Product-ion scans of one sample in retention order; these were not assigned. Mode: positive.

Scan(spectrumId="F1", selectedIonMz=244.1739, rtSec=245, mz=[244.172, 159.069, 172.076, 160.072, 173.079, 158.059, 130.065], abundance=[999, 348, 162, 60, 30, 18, 15])

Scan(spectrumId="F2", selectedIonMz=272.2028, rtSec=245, mz=[272.201, 159.069, 270.186, 184.075, 172.075, 185.084, 186.090, 198.092, 173.077, 160.070], abundance=[999, 395, 373, 262, 195, 175, 53, 51, 39, 35])

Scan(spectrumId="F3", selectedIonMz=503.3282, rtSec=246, mz=[244.168, 260.163, 245.172, 159.065, 169.098, 171.135, 261.178, 348.151, 349.139, 153.127], abundance=[999, 462, 291, 131, 96, 79, 79, 64, 62, 60])

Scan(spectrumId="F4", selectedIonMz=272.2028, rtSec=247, mz=[272.201, 159.067, 270.185, 184.075, 172.075, 185.081, 186.088, 160.069, 173.082, 198.091], abundance=[999, 393, 377, 340, 185, 151, 80, 61, 47, 45])

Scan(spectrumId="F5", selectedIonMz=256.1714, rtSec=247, mz=[159.067, 175.063, 186.057, 184.073, 172.074, 188.069, 185.084, 160.073, 176.068, 158.056], abundance=[999, 745, 594, 560, 411, 368, 297, 275, 257, 198])

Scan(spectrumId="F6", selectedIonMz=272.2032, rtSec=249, mz=[272.201, 270.186, 159.068, 184.076, 172.076, 185.083, 160.072, 186.086, 173.080, 175.061], abundance=[999, 358, 310, 288, 181, 169, 68, 54, 51, 40])

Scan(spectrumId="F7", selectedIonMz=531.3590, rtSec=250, mz=[272.199, 270.186, 260.159, 273.208, 229.143, 271.187, 261.165, 198.067, 396.029, 388.995], abundance=[999, 738, 259, 197, 186, 183, 134, 94, 94, 82])

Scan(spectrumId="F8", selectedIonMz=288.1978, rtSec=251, mz=[288.195, 286.183, 159.066, 175.061, 184.075, 188.074, 186.083, 172.074, 162.056, 146.060], abundance=[999, 339, 282, 248, 178, 119, 113, 111, 81, 72])

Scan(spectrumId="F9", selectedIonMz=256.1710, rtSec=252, mz=[186.055, 175.061, 159.069, 184.076, 172.075, 185.084, 174.055, 173.083, 188.071, 146.059], abundance=[999, 831, 424, 340, 324, 244, 206, 168, 166, 164])

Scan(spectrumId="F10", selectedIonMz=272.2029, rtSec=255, mz=[272.201, 159.068, 270.186, 184.075, 172.076, 185.081, 186.089, 160.072, 168.080, 175.062], abundance=[999, 355, 338, 230, 175, 134, 106, 76, 52, 44])

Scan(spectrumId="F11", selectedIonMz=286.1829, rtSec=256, mz=[286.179, 159.068, 175.063, 198.091, 172.075, 184.075, 162.053, 188.068, 186.060, 199.097], abundance=[999, 316, 285, 269, 192, 192, 149, 136, 127, 104])

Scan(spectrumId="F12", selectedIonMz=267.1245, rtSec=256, mz=[184.074, 159.068, 185.080, 168.080, 172.077, 160.075, 224.096, 186.062, 211.111, 241.125], abundance=[999, 616, 497, 423, 358, 149, 122, 109, 87, 87])

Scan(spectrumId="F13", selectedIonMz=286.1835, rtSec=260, mz=[175.062, 198.092, 159.067, 184.075, 162.053, 183.067, 188.069, 172.074, 160.074, 186.059], abundance=[999, 896, 870, 683, 620, 619, 482, 403, 390, 381])

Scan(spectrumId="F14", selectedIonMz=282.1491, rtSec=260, mz=[212.101, 120.036, 282.153, 269.917, 130.063, 153.108, 159.074, 184.060, 186.082, 162.061], abundance=[999, 749, 656, 609, 531, 500, 500, 484, 421, 390])

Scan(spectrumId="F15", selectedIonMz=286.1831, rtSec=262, mz=[286.181, 184.075, 198.091, 159.068, 175.061, 162.053, 160.071, 185.083, 172.075, 186.083], abundance=[999, 520, 431, 361, 268, 213, 160, 144, 134, 127])

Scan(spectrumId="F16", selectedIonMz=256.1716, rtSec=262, mz=[175.063, 186.056, 184.074, 185.081, 159.069, 172.075, 188.069, 147.068, 146.059, 174.055], abundance=[999, 618, 527, 270, 238, 204, 182, 161, 157, 103])

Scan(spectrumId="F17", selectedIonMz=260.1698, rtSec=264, mz=[260.167, 175.064, 188.071, 147.068, 176.067, 146.060, 258.184, 189.077, 159.067], abundance=[999, 405, 103, 82, 70, 69, 50, 29, 24])

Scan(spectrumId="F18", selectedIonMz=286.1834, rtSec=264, mz=[286.181, 184.076, 159.067, 175.062, 198.092, 172.076, 162.055, 158.059, 183.068, 186.063], abundance=[999, 522, 492, 360, 340, 205, 181, 160, 145, 132])

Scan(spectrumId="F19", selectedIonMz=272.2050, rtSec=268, mz=[272.203, 270.187, 159.068, 184.076, 172.076, 185.081, 186.088, 160.072, 173.081, 168.079], abundance=[999, 352, 321, 284, 187, 154, 61, 45, 44, 30])

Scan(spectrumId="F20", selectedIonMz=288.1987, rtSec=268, mz=[288.197, 286.179, 159.067, 198.093, 175.064, 184.076, 162.053, 172.074, 188.073, 160.072], abundance=[999, 292, 269, 153, 115, 97, 89, 85, 54, 47])

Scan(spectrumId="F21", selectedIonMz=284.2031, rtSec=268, mz=[284.201, 159.067, 184.076, 198.090, 186.053, 175.063, 146.060, 183.068, 162.055, 158.061], abundance=[999, 991, 906, 896, 404, 379, 367, 363, 332, 281])

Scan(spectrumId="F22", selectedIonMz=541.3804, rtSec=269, mz=[270.185, 272.200, 271.188, 273.203, 185.081], abundance=[999, 822, 212, 137, 42])

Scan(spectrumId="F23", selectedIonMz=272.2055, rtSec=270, mz=[272.203, 270.187, 159.069, 184.076, 172.076, 185.083, 186.088, 160.073, 173.081, 168.081], abundance=[999, 351, 300, 288, 200, 157, 67, 57, 46, 41])

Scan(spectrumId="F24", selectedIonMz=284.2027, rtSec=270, mz=[198.092, 159.067, 184.076, 284.203, 172.076, 175.061, 158.062, 174.056, 212.107, 186.062], abundance=[999, 916, 769, 591, 326, 258, 244, 226, 200, 200])

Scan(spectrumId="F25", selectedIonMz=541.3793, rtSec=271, mz=[270.186, 272.201, 271.189, 273.203], abundance=[999, 933, 189, 120])

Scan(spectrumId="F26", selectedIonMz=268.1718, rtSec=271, mz=[184.076, 185.083, 159.068, 172.076, 186.091, 168.081, 198.093], abundance=[999, 583, 308, 176, 155, 141, 98])

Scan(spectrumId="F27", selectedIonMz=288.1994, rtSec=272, mz=[288.196, 159.068, 286.181, 198.091, 186.086, 175.063, 184.075, 162.056, 172.075, 158.059], abundance=[999, 361, 236, 156, 136, 130, 112, 101, 96, 70])

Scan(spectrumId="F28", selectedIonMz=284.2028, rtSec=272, mz=[198.091, 184.075, 159.066, 284.199, 172.076, 212.107, 186.060, 162.055, 240.138, 183.067], abundance=[999, 714, 496, 363, 290, 270, 269, 254, 248, 218])

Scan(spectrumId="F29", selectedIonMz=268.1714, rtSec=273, mz=[184.077, 185.084, 159.068, 172.076, 186.091, 168.081, 198.090], abundance=[999, 572, 245, 215, 145, 145, 87])

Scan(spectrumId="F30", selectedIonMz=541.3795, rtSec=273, mz=[270.185, 272.202, 271.188, 273.205, 274.204], abundance=[999, 793, 271, 113, 40])

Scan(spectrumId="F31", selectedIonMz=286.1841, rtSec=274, mz=[286.181, 159.068, 184.075, 198.091, 162.055, 175.063, 183.067, 172.075, 185.081, 158.059], abundance=[999, 483, 470, 469, 209, 167, 167, 155, 146, 142])

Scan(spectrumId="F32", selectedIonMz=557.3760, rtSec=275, mz=[286.179, 270.186, 272.201, 288.194, 271.188, 289.202, 273.203, 287.180, 284.196, 199.095], abundance=[999, 968, 785, 729, 444, 170, 144, 136, 90, 55])

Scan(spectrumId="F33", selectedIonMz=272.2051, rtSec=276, mz=[272.203, 270.187, 159.068, 184.076, 172.076, 185.082, 186.089, 160.072, 173.082, 168.081], abundance=[999, 288, 275, 238, 181, 156, 59, 48, 40, 30])

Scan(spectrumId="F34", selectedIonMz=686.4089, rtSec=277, mz=[272.200, 270.186, 271.189, 273.208, 274.181, 437.193, 295.132], abundance=[999, 873, 237, 199, 65, 44, 43])

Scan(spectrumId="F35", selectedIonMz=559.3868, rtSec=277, mz=[272.201, 288.195, 270.186, 273.201, 271.185, 286.171, 284.212, 289.190, 401.221, 175.059], abundance=[999, 887, 626, 277, 222, 124, 114, 105, 99, 63])

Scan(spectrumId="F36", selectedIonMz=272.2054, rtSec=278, mz=[272.203, 270.187, 184.076, 159.069, 172.076, 185.083, 186.089, 160.072, 168.081, 175.062], abundance=[999, 387, 306, 261, 185, 151, 70, 51, 36, 36])

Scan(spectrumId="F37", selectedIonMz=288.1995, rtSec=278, mz=[288.196, 159.067, 175.062, 286.181, 162.055, 186.082, 172.075, 188.070, 160.070, 147.067], abundance=[999, 224, 152, 115, 81, 50, 49, 48, 39, 36])

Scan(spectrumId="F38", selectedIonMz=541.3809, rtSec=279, mz=[270.185, 272.201, 271.189, 273.204], abundance=[999, 564, 277, 117])

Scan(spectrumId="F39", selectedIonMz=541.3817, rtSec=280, mz=[272.203, 270.186, 273.204, 271.189], abundance=[999, 452, 141, 99])

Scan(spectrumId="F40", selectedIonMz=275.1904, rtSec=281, mz=[273.206, 272.202, 159.068, 160.072, 173.079, 172.076, 175.063], abundance=[999, 360, 179, 137, 77, 74, 55])

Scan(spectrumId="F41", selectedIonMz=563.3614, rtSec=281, mz=[288.194, 272.199, 273.203, 289.197, 294.181, 159.066, 274.200, 293.171, 292.163, 296.206], abundance=[999, 981, 803, 798, 299, 91, 89, 76, 71, 64])

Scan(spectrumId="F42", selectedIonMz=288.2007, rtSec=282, mz=[288.198, 159.069, 186.090, 162.054, 172.076, 175.063, 160.071, 158.060, 286.185, 188.071], abundance=[999, 246, 119, 95, 91, 62, 35, 27, 24, 22])

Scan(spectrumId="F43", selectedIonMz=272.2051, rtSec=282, mz=[272.203, 159.068, 270.186, 172.076, 184.076, 185.083, 160.072, 186.088, 173.081, 175.063], abundance=[999, 229, 172, 135, 104, 79, 44, 36, 32, 29])

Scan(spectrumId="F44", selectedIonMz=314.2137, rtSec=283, mz=[159.067, 184.075, 175.062, 172.074, 198.094, 174.054, 146.062, 160.076, 230.116, 296.202], abundance=[999, 607, 534, 522, 302, 234, 232, 215, 200, 200])

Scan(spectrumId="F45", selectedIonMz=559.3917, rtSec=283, mz=[272.199, 288.195, 270.185, 273.203, 298.221, 289.193, 271.195, 299.208, 286.181, 435.104], abundance=[999, 631, 361, 263, 192, 189, 58, 45, 41, 41])

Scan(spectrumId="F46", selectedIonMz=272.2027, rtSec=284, mz=[272.200, 159.068, 270.185, 184.075, 172.075, 185.082, 175.064, 160.071, 173.082, 188.074], abundance=[999, 373, 362, 223, 200, 198, 99, 75, 54, 40])

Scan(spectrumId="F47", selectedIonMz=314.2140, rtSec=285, mz=[314.211, 159.068, 172.077, 184.075, 158.060, 160.074, 188.070, 162.056, 175.064, 185.079], abundance=[999, 395, 199, 168, 167, 152, 130, 124, 113, 102])

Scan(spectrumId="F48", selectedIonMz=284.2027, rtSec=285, mz=[186.055, 284.201, 175.062, 185.083, 184.076, 172.076, 188.070, 159.068, 146.059, 147.067], abundance=[999, 923, 887, 470, 386, 349, 272, 251, 226, 188])

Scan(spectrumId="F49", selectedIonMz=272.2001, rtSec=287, mz=[272.199, 159.067, 270.184, 184.075, 172.074, 175.063, 185.079, 188.068, 168.079, 147.064], abundance=[999, 348, 305, 248, 167, 102, 90, 73, 64, 39])

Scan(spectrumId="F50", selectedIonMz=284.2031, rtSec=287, mz=[186.057, 284.201, 175.064, 188.070, 159.066, 184.075, 146.061, 185.084, 174.056, 198.093], abundance=[999, 967, 873, 419, 412, 405, 394, 362, 227, 227])

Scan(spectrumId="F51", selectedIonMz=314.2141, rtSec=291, mz=[314.211, 159.069, 184.076, 172.075, 175.064, 198.088, 160.069, 146.060, 188.073, 186.086], abundance=[999, 355, 253, 188, 188, 104, 101, 92, 88, 87])

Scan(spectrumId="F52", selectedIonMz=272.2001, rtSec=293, mz=[272.201, 159.067, 270.185, 185.084, 172.075, 184.077, 175.062, 160.070, 173.082, 130.066], abundance=[999, 442, 372, 267, 219, 216, 97, 88, 57, 47])

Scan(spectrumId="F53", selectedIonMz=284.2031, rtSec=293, mz=[186.057, 284.203, 175.062, 159.067, 188.071, 184.075, 185.083, 146.060, 172.077, 174.054], abundance=[999, 991, 430, 359, 346, 300, 262, 224, 169, 106])

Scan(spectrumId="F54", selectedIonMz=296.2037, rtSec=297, mz=[296.201, 159.068, 172.075, 210.092, 183.069, 184.074, 196.073, 224.105, 198.091, 211.099], abundance=[999, 469, 356, 339, 193, 180, 170, 134, 126, 102])

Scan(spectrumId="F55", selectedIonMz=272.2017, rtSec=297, mz=[272.200, 270.184, 159.069, 184.073, 172.075, 185.081, 160.068, 175.062, 186.082, 187.070], abundance=[999, 555, 330, 311, 241, 181, 87, 85, 62, 47])

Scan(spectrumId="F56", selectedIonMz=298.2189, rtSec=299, mz=[298.217, 159.067, 172.075, 184.076, 296.202, 185.085, 173.079, 198.089, 160.073, 210.095], abundance=[999, 361, 178, 118, 82, 75, 59, 38, 28, 28])

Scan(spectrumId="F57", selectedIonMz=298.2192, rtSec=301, mz=[298.216, 159.067, 184.076, 172.074, 185.081, 186.091, 296.203, 198.091, 210.092, 173.082], abundance=[999, 336, 243, 145, 131, 66, 60, 45, 31, 30])

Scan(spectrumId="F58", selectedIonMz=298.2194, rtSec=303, mz=[298.218, 184.075, 159.068, 185.084, 172.077, 186.089, 296.200, 160.072, 210.091, 198.090], abundance=[999, 232, 212, 180, 175, 95, 64, 51, 43, 39])

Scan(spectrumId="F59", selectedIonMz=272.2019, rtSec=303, mz=[272.200, 270.185, 159.069, 172.075, 185.082, 184.074, 160.071, 175.062, 173.077, 186.058], abundance=[999, 570, 476, 286, 205, 198, 108, 92, 88, 84])

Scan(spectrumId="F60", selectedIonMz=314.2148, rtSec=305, mz=[314.212, 175.063, 188.070, 159.067, 312.229, 184.077, 172.075, 198.091, 162.053, 174.053], abundance=[999, 258, 163, 160, 121, 108, 97, 95, 80, 63])

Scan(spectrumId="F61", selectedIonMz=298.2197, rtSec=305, mz=[298.218, 184.076, 159.069, 185.082, 172.076, 186.089, 173.083, 198.089, 168.080, 160.074], abundance=[999, 319, 294, 235, 179, 67, 52, 39, 26, 26])

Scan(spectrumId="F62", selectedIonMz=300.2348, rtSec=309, mz=[300.232, 298.216, 159.068, 184.076, 172.074, 185.083, 173.081, 186.087, 168.081, 198.092], abundance=[999, 472, 185, 149, 105, 81, 43, 37, 30, 30])

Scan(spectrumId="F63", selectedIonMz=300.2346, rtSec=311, mz=[300.234, 298.217, 159.068, 184.076, 172.076, 185.083, 186.088, 160.073, 173.079, 198.093], abundance=[999, 460, 198, 186, 139, 127, 50, 28, 28, 27])

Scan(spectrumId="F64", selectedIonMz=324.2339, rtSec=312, mz=[190.034, 172.072, 198.091, 159.067, 173.081, 146.031, 184.076, 185.080, 186.094, 199.097], abundance=[999, 963, 760, 715, 567, 468, 432, 423, 369, 310])

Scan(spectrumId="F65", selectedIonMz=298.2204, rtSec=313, mz=[298.219, 184.077, 159.069, 185.084, 172.077, 186.090, 168.082, 198.092, 173.082, 160.073], abundance=[999, 354, 238, 216, 184, 95, 47, 38, 37, 22])

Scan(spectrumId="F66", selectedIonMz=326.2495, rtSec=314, mz=[326.250, 324.232, 172.075, 159.066, 184.077, 198.089, 173.084, 186.091, 185.083, 190.032], abundance=[999, 441, 323, 257, 185, 164, 107, 94, 91, 64])

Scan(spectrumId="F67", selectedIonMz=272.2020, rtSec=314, mz=[272.201, 270.188, 159.068, 172.077, 184.074, 175.062, 185.084, 186.092, 160.074, 173.079], abundance=[999, 528, 340, 309, 276, 256, 227, 141, 99, 89])

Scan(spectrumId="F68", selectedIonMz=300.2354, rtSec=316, mz=[300.233, 298.217, 159.068, 172.076, 184.076, 185.082, 160.072, 186.089, 173.079, 198.091], abundance=[999, 272, 252, 118, 82, 75, 33, 33, 30, 14])

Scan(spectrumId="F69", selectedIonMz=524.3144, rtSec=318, mz=[211.133, 381.263, 153.126, 357.189, 187.063, 263.049, 169.040, 87.045, 263.117, 433.241], abundance=[999, 945, 589, 504, 308, 213, 190, 166, 152, 149])

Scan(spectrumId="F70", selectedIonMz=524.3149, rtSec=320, mz=[381.260, 357.188, 211.132, 153.125, 187.059, 287.121, 300.235, 203.093, 221.110, 71.035], abundance=[999, 740, 565, 280, 196, 182, 164, 143, 140, 130])

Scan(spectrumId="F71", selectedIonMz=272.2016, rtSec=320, mz=[272.201, 159.068, 270.183, 185.083, 184.076, 175.058, 172.074, 168.080, 158.064, 198.092], abundance=[999, 584, 491, 402, 283, 281, 194, 160, 108, 78])

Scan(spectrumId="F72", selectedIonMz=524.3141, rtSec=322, mz=[153.131, 381.263, 211.128, 357.186, 305.121, 329.134, 245.031, 185.014, 129.055, 245.106], abundance=[999, 979, 808, 567, 267, 267, 224, 198, 178, 171])

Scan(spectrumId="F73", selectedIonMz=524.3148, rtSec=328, mz=[381.262, 357.188, 211.130, 171.139, 305.131, 263.047, 85.030, 227.096, 287.112, 169.045], abundance=[999, 978, 939, 492, 448, 311, 300, 276, 267, 243])

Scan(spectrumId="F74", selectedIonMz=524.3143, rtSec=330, mz=[211.131, 381.263, 357.186, 227.093, 171.140, 153.127, 169.044, 85.029, 433.256, 221.100], abundance=[999, 820, 582, 401, 299, 250, 250, 184, 184, 179])

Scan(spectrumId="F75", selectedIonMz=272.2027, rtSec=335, mz=[272.200, 270.186, 184.074, 159.068, 172.076, 185.080, 188.070, 175.064, 186.086, 160.074], abundance=[999, 368, 325, 297, 177, 129, 119, 105, 87, 68])

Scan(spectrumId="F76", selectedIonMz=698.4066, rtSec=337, mz=[315.102, 409.295, 391.158, 503.241, 537.225, 239.170, 519.208, 329.128, 333.127, 211.131], abundance=[999, 668, 460, 417, 248, 216, 216, 208, 201, 190])

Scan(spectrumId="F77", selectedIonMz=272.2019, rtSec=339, mz=[272.200, 159.064, 270.185, 184.076, 172.074, 186.089, 173.083, 185.086, 255.171, 206.041], abundance=[999, 630, 494, 330, 143, 129, 105, 82, 70, 68])

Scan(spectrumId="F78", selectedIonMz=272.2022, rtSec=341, mz=[272.201, 159.068, 270.187, 184.077, 185.081, 172.079, 175.062, 158.056, 198.097, 188.066], abundance=[999, 495, 375, 357, 230, 198, 133, 80, 73, 72])

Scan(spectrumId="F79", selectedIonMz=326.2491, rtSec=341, mz=[326.248, 184.077, 185.082, 159.069, 172.063, 190.027, 173.079, 186.088, 146.022, 217.072], abundance=[999, 272, 214, 211, 155, 149, 107, 92, 77, 73])

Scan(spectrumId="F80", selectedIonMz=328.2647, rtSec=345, mz=[328.261, 326.250, 172.073, 184.075, 159.070, 185.081, 209.089, 190.041, 289.129, 173.085], abundance=[999, 401, 173, 156, 147, 85, 69, 47, 44, 39])

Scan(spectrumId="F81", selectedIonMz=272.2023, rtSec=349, mz=[272.200, 159.067, 270.184, 184.074, 172.075, 186.082, 175.061, 173.081, 185.078, 160.067], abundance=[999, 511, 429, 240, 192, 119, 118, 98, 92, 89])

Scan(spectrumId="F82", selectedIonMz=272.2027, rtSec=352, mz=[272.199, 159.069, 172.076, 270.186, 184.074, 185.080, 186.085, 160.071, 183.073, 175.062], abundance=[999, 322, 255, 253, 249, 178, 149, 61, 60, 56])

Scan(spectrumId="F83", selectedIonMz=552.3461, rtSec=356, mz=[409.290, 357.183, 211.133, 385.209, 239.161, 203.014, 300.091, 309.156, 412.186, 245.031], abundance=[999, 757, 601, 362, 309, 206, 196, 166, 159, 136])

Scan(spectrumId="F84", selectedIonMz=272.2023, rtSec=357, mz=[272.200, 184.076, 270.183, 159.067, 172.077, 185.084, 160.076, 175.056, 147.065, 189.076], abundance=[999, 541, 528, 427, 143, 136, 76, 76, 49, 43])

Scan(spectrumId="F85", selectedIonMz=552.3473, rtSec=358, mz=[211.127, 409.287, 357.192, 239.164, 229.143, 187.054, 85.025, 181.152, 171.135, 340.316], abundance=[999, 960, 901, 575, 438, 385, 359, 340, 333, 287])

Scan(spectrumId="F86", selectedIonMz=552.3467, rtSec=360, mz=[409.293, 357.192, 211.134, 385.216, 181.154, 153.122, 305.125, 239.157, 229.151, 333.168], abundance=[999, 512, 490, 380, 262, 259, 211, 208, 169, 158])

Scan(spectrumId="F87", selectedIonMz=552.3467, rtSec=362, mz=[409.292, 357.189, 211.131, 385.222, 199.167, 239.163, 181.160, 153.129, 171.138, 273.138], abundance=[999, 677, 335, 322, 305, 221, 182, 145, 132, 126])

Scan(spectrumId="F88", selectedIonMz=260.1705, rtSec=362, mz=[175.062, 188.069, 147.069, 258.181, 146.057, 244.169, 159.063, 189.076, 191.071, 245.171], abundance=[999, 290, 214, 113, 109, 105, 97, 86, 86, 84])

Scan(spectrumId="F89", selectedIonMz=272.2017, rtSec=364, mz=[272.200, 172.073, 159.068, 185.083, 270.188, 184.075, 186.086, 175.063, 173.081, 170.061], abundance=[999, 393, 338, 293, 279, 192, 73, 62, 58, 52])

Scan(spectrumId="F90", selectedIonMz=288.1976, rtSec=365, mz=[288.194, 175.062, 286.179, 186.054, 188.073, 200.075, 146.057, 176.064, 130.059, 147.067], abundance=[999, 445, 340, 232, 129, 92, 68, 47, 46, 38])

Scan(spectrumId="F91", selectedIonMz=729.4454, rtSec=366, mz=[729.441, 437.319, 315.105, 532.285, 583.391, 531.278, 438.321, 143.821, 257.048, 385.214], abundance=[999, 429, 289, 235, 222, 217, 174, 97, 95, 95])

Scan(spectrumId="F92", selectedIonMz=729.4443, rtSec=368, mz=[729.434, 315.102, 437.319, 316.110, 583.377, 267.202, 239.161, 376.303, 305.192, 331.143], abundance=[999, 716, 471, 265, 171, 144, 124, 112, 100, 100])

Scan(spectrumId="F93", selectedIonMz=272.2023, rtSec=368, mz=[272.201, 159.067, 270.185, 184.077, 172.076, 160.069, 185.084, 186.059, 187.094, 81.068], abundance=[999, 468, 448, 339, 182, 179, 75, 75, 72, 69])

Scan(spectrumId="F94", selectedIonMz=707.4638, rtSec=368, mz=[181.159, 199.172, 163.148, 153.123, 379.281, 275.112, 171.135, 227.204, 182.159, 209.191], abundance=[999, 618, 416, 348, 206, 197, 195, 157, 120, 117])

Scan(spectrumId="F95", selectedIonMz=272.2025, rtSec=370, mz=[272.200, 159.068, 184.076, 270.188, 185.082, 172.076, 173.082, 259.189, 175.064, 174.069], abundance=[999, 398, 375, 303, 133, 80, 74, 61, 46, 38])

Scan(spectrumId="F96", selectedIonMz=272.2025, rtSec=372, mz=[272.204, 270.185, 184.074, 159.067, 258.181, 185.085, 172.074, 186.096, 160.074, 168.085], abundance=[999, 562, 338, 298, 193, 190, 114, 114, 75, 61])

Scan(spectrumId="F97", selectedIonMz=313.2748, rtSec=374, mz=[175.060, 188.067, 159.081, 296.191, 174.060, 295.121, 186.053, 296.327, 187.057, 309.236], abundance=[999, 572, 456, 376, 282, 246, 239, 232, 224, 224])

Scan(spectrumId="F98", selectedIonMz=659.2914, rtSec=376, mz=[659.289, 267.122, 570.960, 184.165, 219.171, 292.117, 470.165, 203.087, 221.025, 323.183], abundance=[999, 273, 104, 96, 94, 94, 94, 89, 86, 83])

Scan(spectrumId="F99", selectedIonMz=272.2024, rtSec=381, mz=[272.201, 270.186, 184.075, 159.069, 185.082, 186.088, 175.059, 160.071, 173.083, 172.077], abundance=[999, 429, 330, 308, 228, 152, 94, 92, 88, 86])

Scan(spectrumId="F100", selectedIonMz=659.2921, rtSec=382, mz=[659.290, 270.180, 261.255, 180.105, 506.270, 605.900, 531.209, 199.110, 272.195, 592.249], abundance=[999, 115, 101, 98, 95, 95, 91, 84, 84, 84])

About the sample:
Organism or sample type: Pseudomonas aeruginosa
MS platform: microTOF LC
Genotype: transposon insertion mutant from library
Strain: PA14
Extract: ethyl acetate/methanol
Title: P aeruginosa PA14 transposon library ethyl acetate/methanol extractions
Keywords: proteomics
Accession: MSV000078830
